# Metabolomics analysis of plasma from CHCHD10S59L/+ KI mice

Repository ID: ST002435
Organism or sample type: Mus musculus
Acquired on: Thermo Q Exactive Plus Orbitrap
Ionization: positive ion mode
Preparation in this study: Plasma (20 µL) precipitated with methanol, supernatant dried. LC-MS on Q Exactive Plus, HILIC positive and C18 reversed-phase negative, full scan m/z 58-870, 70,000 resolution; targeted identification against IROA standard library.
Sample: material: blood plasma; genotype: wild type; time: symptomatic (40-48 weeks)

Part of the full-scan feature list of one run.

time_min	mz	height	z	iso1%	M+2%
3.76	120.012	2.6e5	-	-	-
3.77	201.984	1.3e6	-	-	-
3.77	228.129	5.2e5	-	-	-
3.78	205.098	2.8e5	-	-	-
3.79	86.072	3.9e5	-	-	-
3.79	593.444	3.3e5	1	37	-
3.79	245.187	3.0e5	1	19	-
3.80	115.064	1.8e6	-	-	-
3.80	61.041	1.2e6	-	-	-
3.80	86.072	3.8e5	-	-	-
3.80	132.066	3.6e5	-	-	-
3.81	462.244	3.1e5	-	-	-
3.81	83.061	1.4e6	-	-	-
3.82	377.154	9.2e5	-	-	-
3.82	375.193	2.5e5	-	-	-
3.82	74.061	6.7e5	-	-	-
3.82	114.099	3.6e5	-	-	-
3.82	136.048	3.5e5	-	-	-
3.83	274.110	3.2e5	-	-	-
3.83	114.099	2.9e5	-	-	-
3.84	155.155	8.0e5	-	-	-
3.84	170.118	7.4e5	-	-	-
3.85	152.107	3.3e5	-	-	-
3.85	162.128	5.8e5	1	18	-
3.86	273.106	1.7e6	-	-	-
3.87	125.015	3.7e5	-	-	-
3.87	244.191	3.0e5	-	-	-
3.87	205.042	5.1e5	-	-	-
3.88	61.041	1.1e6	-	-	-
3.89	144.066	1.8e6	-	-	-
3.89	177.047	4.2e5	-	-	-
3.89	114.056	3.3e5	-	-	-
3.89	163.031	3.3e5	-	-	-
3.90	74.061	6.8e5	-	-	-
3.91	217.119	9.4e5	1	11	-
3.91	365.107	4.5e5	1	19	-
3.91	342.140	4.3e5	-	-	-
3.91	236.084	2.8e5	-	-	-
3.91	70.066	4.4e5	-	-	-
3.91	151.097	3.1e5	-	-	-
3.92	139.123	3.1e5	-	-	-
3.92	393.241	2.5e5	1	24	-
3.93	96.045	2.5e5	-	-	-
3.95	70.066	4.6e5	-	-	-
3.96	72.082	4.6e5	-	-	-
3.96	416.202	2.5e5	-	-	-
3.96	232.130	2.4e5	-	-	-
3.98	353.208	7.5e5	1	26	-
3.98	214.156	7.0e5	1	13	-
3.98	60.045	5.3e5	-	-	-
3.98	72.082	4.6e5	-	-	-
4.00	154.123	4.2e5	1	11	-
4.00	476.308	7.7e5	-	-	-
4.00	448.243	3.0e5	-	-	-
4.01	173.093	3.0e5	-	-	-
4.04	112.076	5.4e5	-	-	-
4.05	222.098	6.1e5	-	-	-
4.05	203.103	4.1e5	-	-	-
4.07	184.064	1.2e6	1	5	-
4.08	402.214	9.7e5	1	21	-
4.08	328.322	4.7e5	1	24	-
4.09	239.176	1.3e6	1	17	-
4.09	448.265	3.1e5	1	34	-
4.10	175.072	3.2e5	-	-	-
4.10	160.061	3.1e5	-	-	-
4.10	158.045	2.6e5	-	-	-
4.11	269.115	4.7e5	-	-	-
4.15	112.076	5.5e5	-	-	-
4.15	258.171	1.1e6	1	15	-
4.20	276.099	6.7e5	-	-	-
4.20	219.098	2.5e5	-	-	-
4.21	434.249	1.3e6	1	28	5
4.21	86.061	1.0e6	-	-	-
4.21	264.197	2.8e5	-	-	-
4.23	190.091	3.3e5	-	-	-
4.23	195.123	4.3e5	-	-	-
4.24	130.159	4.8e5	-	-	-
4.25	84.045	4.6e5	-	-	-
4.25	130.050	1.5e6	-	-	-
4.25	172.061	8.3e5	1	10	-
4.25	211.070	5.9e5	-	-	-
4.26	297.103	2.5e5	-	-	-
4.27	418.158	3.1e5	-	-	-
4.30	430.128	3.9e5	1	24	-
4.32	158.045	2.8e5	-	-	-
4.33	197.054	6.7e5	1	9	-
4.34	175.072	7.0e5	-	-	-
4.35	86.061	6.1e5	-	-	-
4.35	338.170	3.7e5	1	17	-
4.36	342.141	4.1e5	1	13	-
4.36	252.079	5.3e5	-	-	-
4.36	112.076	5.0e5	-	-	-
4.38	316.188	1.7e6	1	16	3
4.38	74.061	6.7e5	-	-	-
4.38	221.111	9.7e5	-	-	-
4.40	321.218	2.1e6	1	21	-
4.40	432.233	6.9e5	-	-	-
4.40	256.191	2.5e5	-	-	-
4.41	112.076	5.2e5	-	-	-
4.41	434.260	4.2e5	1	22	10
4.48	148.043	3.2e5	-	-	-
4.51	383.255	6.0e5	1	21	-
4.51	348.266	2.9e5	1	28	-
4.51	243.171	4.8e5	-	-	-
4.52	323.165	3.8e5	1	16	-
4.52	59.061	2.8e5	-	-	-
4.56	420.233	5.7e5	1	29	-
4.56	342.141	4.1e5	1	13	-
4.57	70.066	5.8e5	-	-	-
4.57	112.076	5.4e5	-	-	-
4.58	301.286	5.6e5	1	20	-
4.59	173.071	2.8e5	-	-	-
4.64	205.098	2.9e5	-	-	-
4.64	454.391	2.8e5	-	-	-
4.65	126.037	2.4e5	-	-	-
4.66	106.087	1.9e6	-	-	-
4.66	83.061	1.6e6	-	-	-
4.66	520.334	5.9e5	-	-	-
4.66	448.344	4.9e5	-	-	-
4.66	60.057	4.7e5	-	-	-
4.66	127.022	4.2e5	-	-	-
4.67	251.037	1.6e6	-	-	-
4.67	626.083	8.0e5	1	22	-
4.67	108.012	1.5e6	-	-	-
4.67	127.026	1.1e6	-	-	-
4.67	501.067	9.8e5	1	13	-
4.68	751.099	3.8e5	1	34	33
4.68	273.262	8.8e5	-	-	-
4.69	167.049	9.7e5	1	7	-
4.69	376.052	4.9e5	-	-	-
4.69	112.076	5.3e5	-	-	-
4.71	773.081	3.1e5	-	-	-
4.72	112.076	5.6e5	-	-	-
4.72	303.949	2.6e5	-	-	-
4.73	444.233	5.8e5	1	28	-
4.73	130.159	5.1e5	-	-	-
4.73	523.049	2.7e5	-	-	-
4.78	428.375	1.1e6	-	-	-
4.78	60.045	5.0e5	-	-	-
4.78	128.082	4.1e5	-	-	-
4.79	429.379	3.0e5	1	17	-
4.80	221.093	3.6e5	1	16	-
4.82	74.072	1.3e6	-	-	-
4.85	188.103	2.9e5	-	-	-
4.85	418.158	2.8e5	1	16	-
4.86	114.056	2.7e5	-	-	-
4.87	218.114	4.1e5	1	11	-
4.88	201.087	3.0e5	-	-	-
4.88	364.122	9.8e5	1	14	-
4.88	348.149	4.3e5	-	-	-
4.88	180.087	2.5e5	-	-	-
4.89	156.102	4.8e5	1	10	-
4.93	131.101	5.5e5	-	-	-
4.93	112.076	4.8e5	-	-	-
4.95	425.347	5.5e5	-	-	-
4.95	112.076	5.3e5	-	-	-
4.98	424.343	2.0e6	-	-	-
4.98	104.071	3.2e5	-	-	-
5.00	112.076	5.7e5	-	-	-
5.00	114.092	6.1e5	1	10	-
5.01	373.205	1.2e6	1	24	4
5.02	375.202	3.9e5	-	-	-
5.02	102.092	5.4e5	-	-	-
5.04	74.061	7.0e5	-	-	-
5.05	112.076	6.0e5	1	8	-
5.05	174.149	1.5e6	1	11	-
5.06	418.158	3.9e5	-	-	-
5.07	637.471	3.2e5	-	-	-
5.08	111.056	5.9e5	-	-	-
5.08	209.096	3.8e5	-	-	-
5.08	216.069	2.6e5	-	-	-
5.09	364.122	1.4e6	1	14	-
5.09	112.076	5.5e5	-	-	-
5.09	140.082	4.9e5	1	11	-
5.09	180.087	3.0e5	-	-	-
5.09	380.097	2.9e5	-	-	-
5.10	245.093	5.0e5	1	13	-
5.12	220.130	2.7e5	-	-	-
5.13	398.328	1.5e6	1	27	-
5.13	364.122	7.7e5	-	-	-
5.14	325.249	9.2e5	-	-	-
5.14	75.101	4.1e5	-	-	-
5.18	111.056	6.4e5	-	-	-
5.18	396.312	3.6e5	-	-	-
5.21	242.176	9.0e5	1	16	-
5.22	322.131	5.0e5	-	-	-
5.22	271.202	3.5e5	1	20	-
5.23	289.101	4.1e5	-	-	-
5.24	300.193	4.3e5	-	-	-
5.26	370.296	1.3e6	1	21	-
5.29	144.983	2.8e5	-	-	-
5.29	180.087	4.7e5	-	-	-
5.29	296.259	2.7e5	-	-	-
5.30	267.146	1.1e6	-	-	-
5.31	188.129	4.1e5	-	-	-
5.31	564.361	3.7e5	1	31	-
5.32	99.092	4.0e5	-	-	-
5.32	275.143	1.4e6	-	-	-
5.33	174.149	5.5e5	-	-	-
5.33	112.076	5.3e5	-	-	-
